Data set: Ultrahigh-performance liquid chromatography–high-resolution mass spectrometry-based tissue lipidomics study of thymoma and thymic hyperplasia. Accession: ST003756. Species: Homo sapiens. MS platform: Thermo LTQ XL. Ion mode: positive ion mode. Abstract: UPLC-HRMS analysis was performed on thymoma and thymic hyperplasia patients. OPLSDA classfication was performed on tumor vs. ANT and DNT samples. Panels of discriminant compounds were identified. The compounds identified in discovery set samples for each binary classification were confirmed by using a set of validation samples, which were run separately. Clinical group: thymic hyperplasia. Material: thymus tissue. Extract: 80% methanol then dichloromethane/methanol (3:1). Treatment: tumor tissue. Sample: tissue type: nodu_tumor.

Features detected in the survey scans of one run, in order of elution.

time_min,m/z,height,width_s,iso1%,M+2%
14.42,790.688,2.4e4,8,28,-
14.42,752.639,1.9e4,37,57,-
14.42,828.702,1.7e4,10,-,-
14.42,198.146,1.6e4,20,-,-
14.42,408.335,9.5e3,62,-,-
14.42,779.657,9.3e3,17,-,-
14.42,966.376,6.8e3,5,-,-
14.42,172.097,4.9e3,37,-,-
14.42,701.409,4.8e3,8,-,-
14.42,739.590,4.7e3,8,-,-
14.42,923.692,4.5e3,11,-,-
14.43,832.239,3.9e4,7,70,50
14.43,846.620,3.7e4,9,47,-
14.43,384.369,1.2e4,23,-,-
14.43,415.389,1.2e4,192,-,-
14.43,756.600,5.0e3,10,-,-
14.45,815.687,3.6e4,7,-,-
14.45,151.061,2.0e4,45,-,-
14.45,593.596,7.6e3,14,-,-
14.45,385.363,5.6e3,17,-,-
14.45,429.420,5.6e3,17,-,-
14.47,827.698,2.6e4,18,-,-
14.47,774.636,1.2e4,12,43,-
14.47,794.649,7.2e3,62,-,-
14.47,800.651,6.6e3,10,-,-
14.47,745.594,6.0e3,29,-,-
14.47,801.618,5.3e3,29,-,-
14.47,618.483,4.9e3,14,-,-
14.48,608.596,1.8e4,7,35,-
14.48,384.372,1.0e4,10,-,-
14.48,788.542,7.3e3,95,-,-
14.48,656.581,6.3e3,7,-,-
14.48,209.154,4.7e3,35,-,-
14.48,172.064,4.6e3,34,-,-
14.48,854.707,4.6e3,16,-,-
14.48,187.047,4.4e3,16,-,-
14.50,144.065,5.3e3,40,-,-
14.50,119.089,5.2e3,19,-,-
14.51,823.663,1.8e4,6,38,-
14.51,926.741,8.3e3,45,55,-
